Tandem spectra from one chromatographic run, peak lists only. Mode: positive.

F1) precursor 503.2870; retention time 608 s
  80.949=3%
  216.918=3%
  357.148=3%
  363.178=4%
  365.977=3%
  390.732=7%
  403.243=4%
  411.210=5%
  416.231=3%
  446.170=3%
  457.279=16%
  458.275=6%
  501.323=16%
  503.281=100%

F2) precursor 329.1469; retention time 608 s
  80.949=30%
  90.978=78%
  148.910=37%
  149.090=57%
  217.152=33%
  251.204=28%
  283.156=58%
  287.003=47%
  312.325=37%
  327.163=47%
  327.229=67%
  327.383=100%

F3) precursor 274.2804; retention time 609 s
  106.086=63%
  191.155=83%
  216.926=74%
  256.267=100%

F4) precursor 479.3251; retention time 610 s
  175.043=12%
  184.063=5%
  229.061=6%
  252.056=5%
  309.124=7%
  312.139=13%
  331.793=7%
  409.197=9%
  419.234=6%
  423.199=6%
  431.345=9%
  435.392=9%
  476.990=8%
  479.321=100%

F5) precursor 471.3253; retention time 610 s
  107.968=6%
  121.063=5%
  184.891=7%
  187.042=8%
  189.096=6%
  205.049=8%
  230.241=6%
  258.080=5%
  264.994=5%
  357.208=5%
  409.134=5%
  424.328=5%
  468.937=5%
  471.330=100%

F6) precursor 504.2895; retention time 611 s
  131.108=16%
  170.952=45%
  226.906=20%
  269.002=16%
  329.198=16%
  341.313=21%
  395.095=19%
  396.698=19%
  457.282=17%
  458.295=28%
  501.393=36%
  502.327=17%
  502.372=21%
  504.291=100%

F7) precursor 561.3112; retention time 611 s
  109.102=5%
  133.087=5%
  190.982=5%
  282.279=6%
  310.312=7%
  513.349=5%
  515.330=12%
  516.329=11%
  527.513=5%
  558.963=6%
  559.266=8%
  559.330=8%
  559.378=100%
  559.519=28%

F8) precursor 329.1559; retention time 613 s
  90.971=6%
  124.092=5%
  158.965=12%
  207.119=5%
  245.920=5%
  259.128=5%
  261.254=7%
  283.150=23%
  284.975=8%
  309.118=4%
  327.093=6%
  327.150=6%
  327.377=6%
  329.156=100%

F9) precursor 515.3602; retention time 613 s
  119.046=8%
  270.103=5%
  279.124=6%
  283.272=5%
  322.993=4%
  414.245=5%
  446.984=5%
  450.963=5%
  491.547=5%
  494.855=4%
  512.506=6%
  512.838=4%
  513.505=12%
  515.355=100%

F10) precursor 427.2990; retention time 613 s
  82.949=4%
  151.077=5%
  192.077=3%
  199.058=5%
  244.052=4%
  258.897=4%
  359.210=5%
  367.154=3%
  381.311=5%
  386.986=4%
  424.204=7%
  425.205=15%
  425.275=5%
  427.304=100%

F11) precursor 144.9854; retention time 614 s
  121.966=100%
  123.965=9%
  131.961=14%
  144.982=32%

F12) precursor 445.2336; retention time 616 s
  140.047=5%
  184.078=4%
  226.121=8%
  226.954=3%
  279.783=6%
  308.094=4%
  310.982=4%
  371.227=6%
  379.003=3%
  399.234=7%
  443.235=4%
  443.296=22%
  443.326=19%
  445.238=100%

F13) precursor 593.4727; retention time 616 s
  135.091=8%
  181.082=7%
  259.046=8%
  283.268=7%
  339.302=8%
  352.821=12%
  398.721=13%
  426.993=11%
  453.356=11%
  473.287=9%
  590.455=8%
  591.303=9%
  591.380=13%
  593.477=100%

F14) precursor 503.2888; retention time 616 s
  111.118=7%
  117.092=7%
  230.994=7%
  255.129=7%
  291.215=6%
  305.214=5%
  332.972=6%
  334.836=6%
  437.244=9%
  440.239=6%
  457.277=9%
  501.300=8%
  501.376=11%
  503.284=100%

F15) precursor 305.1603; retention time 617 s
  105.071=56%
  136.113=69%
  221.026=67%
  303.158=100%

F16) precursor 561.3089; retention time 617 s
  115.073=8%
  151.146=6%
  158.974=8%
  225.870=6%
  282.285=12%
  283.263=7%
  312.299=8%
  343.945=6%
  437.203=7%
  493.013=6%
  514.918=8%
  515.313=22%
  559.383=100%
  559.517=51%

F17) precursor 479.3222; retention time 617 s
  124.936=17%
  283.177=11%
  311.137=12%
  312.988=10%
  341.025=9%
  342.857=11%
  364.665=10%
  409.214=10%
  409.448=10%
  416.940=9%
  421.191=12%
  439.309=12%
  460.949=9%
  479.326=100%

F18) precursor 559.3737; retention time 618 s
  87.044=15%
  143.118=5%
  163.011=8%
  223.108=8%
  226.951=7%
  283.108=7%
  312.288=5%
  343.134=5%
  359.721=8%
  371.232=5%
  402.999=6%
  422.164=5%
  557.371=13%
  559.381=100%

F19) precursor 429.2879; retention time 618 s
  90.976=26%
  157.083=9%
  161.071=8%
  178.129=5%
  189.101=5%
  197.157=5%
  226.960=14%
  286.988=6%
  399.261=8%
  413.342=18%
  427.185=6%
  427.306=100%
  429.283=82%

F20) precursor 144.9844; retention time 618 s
  121.967=100%
  123.962=4%
  131.963=21%
  144.983=61%

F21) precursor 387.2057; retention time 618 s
  89.063=5%
  149.132=5%
  150.932=5%
  162.998=4%
  219.918=3%
  250.885=4%
  251.198=4%
  268.995=3%
  283.146=7%
  318.995=6%
  341.191=21%
  382.202=4%
  385.261=35%
  387.200=100%

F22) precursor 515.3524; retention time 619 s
  90.980=6%
  284.269=5%
  328.819=8%
  353.045=5%
  399.812=5%
  411.273=5%
  472.340=7%
  477.012=6%
  478.250=9%
  482.916=7%
  512.513=7%
  513.310=6%
  513.504=8%
  515.356=100%

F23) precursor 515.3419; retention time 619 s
  265.107=49%
  309.121=40%
  340.784=37%
  350.129=40%
  469.303=35%
  502.023=38%
  512.199=41%
  512.392=68%
  512.987=41%
  513.142=51%
  513.234=48%
  513.377=41%
  513.446=40%
  513.506=100%

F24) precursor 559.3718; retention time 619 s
  87.045=90%
  175.035=56%
  191.102=65%
  216.924=50%
  261.072=56%
  273.176=77%
  322.193=50%
  457.278=50%
  461.266=71%
  486.262=77%
  505.711=54%
  515.324=100%
  536.362=62%
  536.868=52%

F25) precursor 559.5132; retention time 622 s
  81.035=25%
  85.096=19%
  103.076=16%
  216.924=17%
  262.177=19%
  305.206=19%
  381.131=24%
  426.247=22%
  515.322=80%
  516.322=33%
  523.331=18%
  530.335=19%
  556.390=19%
  559.509=100%

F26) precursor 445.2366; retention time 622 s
  117.093=6%
  240.964=5%
  276.929=5%
  302.150=7%
  306.252=4%
  311.042=5%
  333.367=5%
  341.186=7%
  399.240=14%
  399.442=5%
  400.243=11%
  431.082=6%
  443.300=20%
  445.241=100%

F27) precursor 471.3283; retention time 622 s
  82.949=4%
  127.128=3%
  138.067=4%
  140.066=3%
  147.120=4%
  203.028=3%
  217.082=5%
  222.980=5%
  424.919=3%
  468.267=5%
  468.554=4%
  469.204=3%
  469.301=6%
  471.332=100%

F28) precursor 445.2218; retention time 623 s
  80.945=22%
  82.943=25%
  156.995=19%
  170.953=19%
  216.928=34%
  276.810=22%
  309.161=20%
  341.191=19%
  353.183=23%
  387.206=18%
  399.230=32%
  400.234=38%
  443.296=90%
  443.342=100%

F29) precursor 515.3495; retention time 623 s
  158.961=5%
  284.277=5%
  312.979=6%
  338.325=7%
  432.985=5%
  448.246=5%
  469.322=7%
  512.380=9%
  512.506=7%
  513.283=8%
  513.334=7%
  513.408=7%
  513.625=6%
  515.353=100%

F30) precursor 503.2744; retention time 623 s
  101.066=19%
  168.084=37%
  244.284=24%
  294.989=20%
  298.983=34%
  366.930=26%
  399.249=46%
  433.007=27%
  438.240=26%
  457.271=100%
  458.281=48%
  500.351=38%
  501.331=85%
  501.369=59%

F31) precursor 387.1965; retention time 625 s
  91.054=3%
  125.071=5%
  218.913=4%
  283.150=9%
  288.089=3%
  332.935=4%
  341.195=16%
  345.008=3%
  385.165=3%
  385.217=8%
  385.254=34%
  385.380=5%
  387.201=100%

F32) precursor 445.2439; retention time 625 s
  158.963=9%
  185.892=4%
  341.202=7%
  344.199=5%
  373.199=6%
  377.262=4%
  397.293=4%
  399.233=12%
  402.151=5%
  442.973=4%
  443.226=5%
  443.295=21%
  443.332=14%
  445.239=100%

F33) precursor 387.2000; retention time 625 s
  82.949=5%
  104.971=5%
  126.025=4%
  137.943=6%
  227.053=4%
  271.086=4%
  283.161=6%
  318.987=4%
  341.196=9%
  342.190=3%
  371.250=4%
  385.253=20%
  385.297=9%
  387.200=100%

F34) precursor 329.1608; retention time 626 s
  90.978=100%
  122.983=43%
  124.088=34%
  233.080=31%
  267.000=55%
  283.108=25%
  283.162=43%
  311.302=26%
  326.379=28%
  327.219=77%
  327.383=46%

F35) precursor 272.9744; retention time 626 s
  82.947=100%
  88.076=85%
  106.089=74%
  123.045=63%
  162.100=93%
  256.264=67%
  271.335=100%

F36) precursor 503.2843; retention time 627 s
  156.985=5%
  175.041=5%
  184.889=6%
  350.695=5%
  354.239=9%
  399.248=7%
  412.272=6%
  415.228=7%
  436.977=10%
  437.194=8%
  457.271=18%
  485.317=5%
  501.337=23%
  503.281=100%

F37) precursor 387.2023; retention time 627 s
  80.948=8%
  121.095=6%
  253.179=6%
  299.150=5%
  307.128=5%
  319.003=7%
  319.121=6%
  341.195=10%
  368.302=6%
  385.182=5%
  385.258=37%
  385.299=13%
  385.377=8%
  387.200=100%

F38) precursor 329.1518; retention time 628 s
  90.978=25%
  147.002=6%
  158.969=7%
  162.997=6%
  212.891=5%
  283.151=6%
  326.380=7%
  327.381=10%
  329.156=100%

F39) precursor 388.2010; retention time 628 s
  257.025=14%
  297.167=11%
  303.163=13%
  304.983=20%
  319.084=18%
  341.188=57%
  344.970=11%
  346.964=11%
  371.298=10%
  372.220=10%
  385.300=11%
  386.248=59%
  386.299=15%
  388.202=100%

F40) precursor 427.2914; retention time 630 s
  90.978=46%
  135.004=54%
  159.080=46%
  161.017=49%
  165.092=49%
  171.042=66%
  219.095=49%
  226.956=100%
  321.853=61%
  357.148=51%
  357.202=59%
  365.202=71%
  425.194=100%
  425.290=88%

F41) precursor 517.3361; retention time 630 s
  135.003=4%
  515.354=100%

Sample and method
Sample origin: Homo sapiens
Acquired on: maXis impact HD
Preparation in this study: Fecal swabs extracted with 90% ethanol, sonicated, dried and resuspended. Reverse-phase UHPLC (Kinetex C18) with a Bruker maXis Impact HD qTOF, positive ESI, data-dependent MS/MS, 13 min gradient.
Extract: 90% ethanol-water
Material: stool (fecal swab)
Method: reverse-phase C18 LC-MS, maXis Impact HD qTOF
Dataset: American Gut Phase 1 - Metabolomics
Tags: human, stool, fecal, metabolome
Accession: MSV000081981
